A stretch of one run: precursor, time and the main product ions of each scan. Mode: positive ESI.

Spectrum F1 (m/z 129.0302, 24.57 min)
strong (>30%): 115.015 113.019
medium (5-30%): 127.035 69.070 129.030
weak (<5%): 88.953 83.086 99.003 55.055

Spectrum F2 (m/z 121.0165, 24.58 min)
strong (>30%): 88.953 107.001
medium (5-30%): 106.963 106.004 84.960 60.958 111.023 97.008 88.990 93.070 102.971 121.017 104.948
weak (<5%): 87.994

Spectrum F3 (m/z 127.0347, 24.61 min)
strong (>30%): 84.960 113.019
medium (5-30%): 102.971 127.035 120.981 99.004 56.965 116.972 85.964
weak (<5%): 57.935 97.008 105.003 109.101

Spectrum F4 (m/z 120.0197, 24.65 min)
strong (>30%): 105.004 88.953
medium (5-30%): 106.004 86.993 91.055 107.001 84.960 106.964 87.994 68.983 66.938 120.020 91.024
weak (<5%): 102.970 86.956 77.009 87.956 60.958 88.991

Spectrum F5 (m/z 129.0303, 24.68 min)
strong (>30%): 115.015 113.019
medium (5-30%): 127.035 69.070
weak (<5%): 129.030 105.004 88.953 99.004

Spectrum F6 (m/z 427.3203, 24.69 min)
strong (>30%): 69.070 427.319 267.174 57.071 83.086
medium (5-30%): 86.097 71.086 125.132 285.183 409.309 184.073 85.101 67.055 109.101 104.107 191.107 123.117 191.023 81.070 299.239 173.096 97.102 55.055 173.012 95.086 215.144 185.132 391.180 125.015 175.112 137.133 107.086 133.101 389.165 161.096 229.159

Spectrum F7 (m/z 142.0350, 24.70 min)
strong (>30%): 128.019 100.025 105.004 113.964 118.035
medium (5-30%): 113.019 131.974 84.960 72.938 123.014 127.035 90.948 119.019 86.993 102.970 56.943 129.020 137.030 110.009
weak (<5%): 68.983 82.014

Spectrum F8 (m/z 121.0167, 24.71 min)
strong (>30%): 88.953 107.001
medium (5-30%): 106.963 84.960 60.958 106.004 97.008 111.024 88.991 121.017 102.971
weak (<5%): 93.070 75.945

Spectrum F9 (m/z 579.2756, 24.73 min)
strong (>30%): 353.266 579.271
medium (5-30%): 341.041 519.246 333.249 354.269 281.018 371.263 230.995 359.050 305.019 439.289 323.029 561.262 249.006 115.037
weak (<5%): 267.003 383.265 413.276 389.274

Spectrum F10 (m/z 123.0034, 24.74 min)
strong (>30%): 113.019 99.004 97.008
medium (5-30%): 111.023 79.055
weak (<5%): 58.954 117.014 78.997 81.070

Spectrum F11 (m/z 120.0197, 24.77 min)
strong (>30%): 105.004 88.953 65.059 106.004
medium (5-30%): 86.993 91.055 107.001 84.960 106.963 68.983 87.994 120.020 60.958 91.024 86.956 97.008 65.056

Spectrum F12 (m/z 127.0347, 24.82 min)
strong (>30%): 84.960 113.019
medium (5-30%): 102.970 127.035 120.981 99.003 56.965 116.972
weak (<5%): 105.004 85.963 109.101

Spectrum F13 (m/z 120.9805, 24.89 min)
strong (>30%): 88.953 107.001
medium (5-30%): 106.963 106.004 84.960 111.024 60.958 88.991 97.008
weak (<5%): 102.970

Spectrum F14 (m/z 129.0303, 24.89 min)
strong (>30%): 115.015 113.019
medium (5-30%): 127.035 69.070 88.953 129.030
weak (<5%): 105.003

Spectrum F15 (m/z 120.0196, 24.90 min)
strong (>30%): 105.004 88.953 106.004
medium (5-30%): 91.055 86.993 107.001 106.963 84.960 87.994 60.958 120.020 68.982 87.956
weak (<5%): 86.964

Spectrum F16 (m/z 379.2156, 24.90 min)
strong (>30%): 379.215 84.960
medium (5-30%): 102.971
weak (<5%): 120.981 365.268

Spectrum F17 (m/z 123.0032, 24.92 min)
strong (>30%): 99.004 113.019 97.008
medium (5-30%): 111.023
weak (<5%): 81.070 78.998 58.954

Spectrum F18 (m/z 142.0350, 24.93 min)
strong (>30%): 128.019 105.003 100.025 113.964
medium (5-30%): 84.960 131.974 118.035 113.019 72.938 123.014 127.035 86.993 90.948 119.019 56.943 102.970 129.020 110.009 68.983
weak (<5%): 82.014 137.029 118.967 99.003 120.981

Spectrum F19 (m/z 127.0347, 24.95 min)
strong (>30%): 84.960 113.019
medium (5-30%): 102.970 127.035 120.981 99.004 56.965 116.972
weak (<5%): 105.004 109.101 57.935 85.964

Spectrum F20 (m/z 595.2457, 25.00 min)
strong (>30%): 595.246
medium (5-30%): 282.979 300.990 264.969 331.215 369.231 313.203
weak (<5%): 201.008 535.223 577.236 246.959 357.017 375.028 310.310 387.242 311.314 161.012 182.997 283.983 493.217 559.224 242.985 219.019 439.241 162.991

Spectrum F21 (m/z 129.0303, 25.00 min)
strong (>30%): 115.015 113.019
medium (5-30%): 127.035 69.070
weak (<5%): 105.004 129.030 116.972

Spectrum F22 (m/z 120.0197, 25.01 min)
strong (>30%): 105.003 88.953 106.004
medium (5-30%): 91.055 86.993 107.001 106.963 84.960 65.983 68.983 120.020 87.994 86.956 91.024 60.958
weak (<5%): 109.034 87.956

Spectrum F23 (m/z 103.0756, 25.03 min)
strong (>30%): 64.866
medium (5-30%): 97.628 64.863 87.234 55.962 50.038 80.002 74.861

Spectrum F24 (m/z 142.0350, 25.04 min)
strong (>30%): 128.019 100.025 105.003 113.964 118.035
medium (5-30%): 84.960 131.974 113.019 123.014 72.938 86.993 127.034 90.948 119.019 102.970 110.009 129.020 56.943 68.983
weak (<5%): 82.014

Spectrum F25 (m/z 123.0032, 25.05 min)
strong (>30%): 99.003 113.019 97.008
medium (5-30%): 111.023 81.070 58.954
weak (<5%): 78.998 117.014

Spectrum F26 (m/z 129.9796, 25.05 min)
strong (>30%): 115.015 84.960 113.019
medium (5-30%): 127.035 102.970 88.953 116.972 69.070 120.981
weak (<5%): 99.004 56.965 55.055 117.980 106.964

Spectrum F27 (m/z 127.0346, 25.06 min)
strong (>30%): 84.960 113.019
medium (5-30%): 102.970 127.035 120.981 99.003 56.965 116.972
weak (<5%): 85.964

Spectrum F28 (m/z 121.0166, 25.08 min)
strong (>30%): 88.953 107.001 106.963
medium (5-30%): 84.960 106.004 60.958 111.023 121.016 97.008 88.990 104.948
weak (<5%): 56.965 105.003

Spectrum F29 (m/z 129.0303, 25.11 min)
strong (>30%): 115.015 113.019
medium (5-30%): 127.035 69.070
weak (<5%): 105.003 55.055 129.030 99.004

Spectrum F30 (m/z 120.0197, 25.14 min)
strong (>30%): 105.004 88.953 106.004
medium (5-30%): 86.993 91.054 107.001 84.960 106.963 120.020 65.983 68.983 60.958 86.956 87.994 65.987 111.023
weak (<5%): 77.009 86.964 56.965

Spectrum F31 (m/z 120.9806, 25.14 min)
strong (>30%): 88.953 107.001
medium (5-30%): 106.963 84.960 106.004 60.958 111.024 88.990 97.008 56.965 104.948 102.970
weak (<5%): 87.994 120.981

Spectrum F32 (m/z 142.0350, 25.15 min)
strong (>30%): 128.019 100.025 105.004 113.964 118.035
medium (5-30%): 113.019 131.974 84.960 72.938 123.014 86.993 127.035 90.948 119.019 56.943 129.020 110.009 102.971
weak (<5%): 68.983 137.029 82.014

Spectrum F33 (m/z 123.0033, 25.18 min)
strong (>30%): 99.004 113.019 97.008
medium (5-30%): 111.023 65.947 58.954
weak (<5%): 65.951 108.990 81.070

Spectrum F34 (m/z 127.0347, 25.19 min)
strong (>30%): 84.960 113.019
medium (5-30%): 102.971 127.035 120.981 99.004 56.965 105.004
weak (<5%): 109.102 116.972 85.963 97.008

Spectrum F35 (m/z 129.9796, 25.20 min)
strong (>30%): 115.015 84.960 113.019
medium (5-30%): 127.035 102.970 88.953 116.972 69.070 120.981 56.965 106.964
weak (<5%): 99.003

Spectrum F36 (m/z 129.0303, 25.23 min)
strong (>30%): 115.015 113.019
medium (5-30%): 127.034 69.070
weak (<5%): 88.953 129.030

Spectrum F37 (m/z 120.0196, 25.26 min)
strong (>30%): 105.004 88.953 106.004
medium (5-30%): 91.055 86.993 107.001 106.964 86.956 84.960 68.983 87.994 60.958 88.990 120.020
weak (<5%): 87.956 86.964 111.023

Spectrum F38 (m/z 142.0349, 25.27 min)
strong (>30%): 128.019 100.025 105.004 113.964
medium (5-30%): 118.035 113.019 131.974 84.960 123.014 72.938 127.035 86.993 119.019 90.948 56.943 129.021 110.009 102.971 82.014 137.029
weak (<5%): 99.004 68.983 108.958

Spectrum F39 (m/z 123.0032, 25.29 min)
strong (>30%): 113.019 99.003 97.008
medium (5-30%): 111.023 58.954
weak (<5%): 78.997 81.070 108.990

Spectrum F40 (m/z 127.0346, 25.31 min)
strong (>30%): 84.960 113.019
medium (5-30%): 102.970 127.034 120.981 99.003 56.965 105.003 85.963
weak (<5%): 116.972 109.101

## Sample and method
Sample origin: Pavona decussata
Acquired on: ThermoTM Q-ExactiveTM mass spectrometer
Preparation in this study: Coral metabolite extracts analysed by UPLC coupled to quadrupole-Orbitrap mass spectrometry (Q Exactive).
Material: coral
Dataset: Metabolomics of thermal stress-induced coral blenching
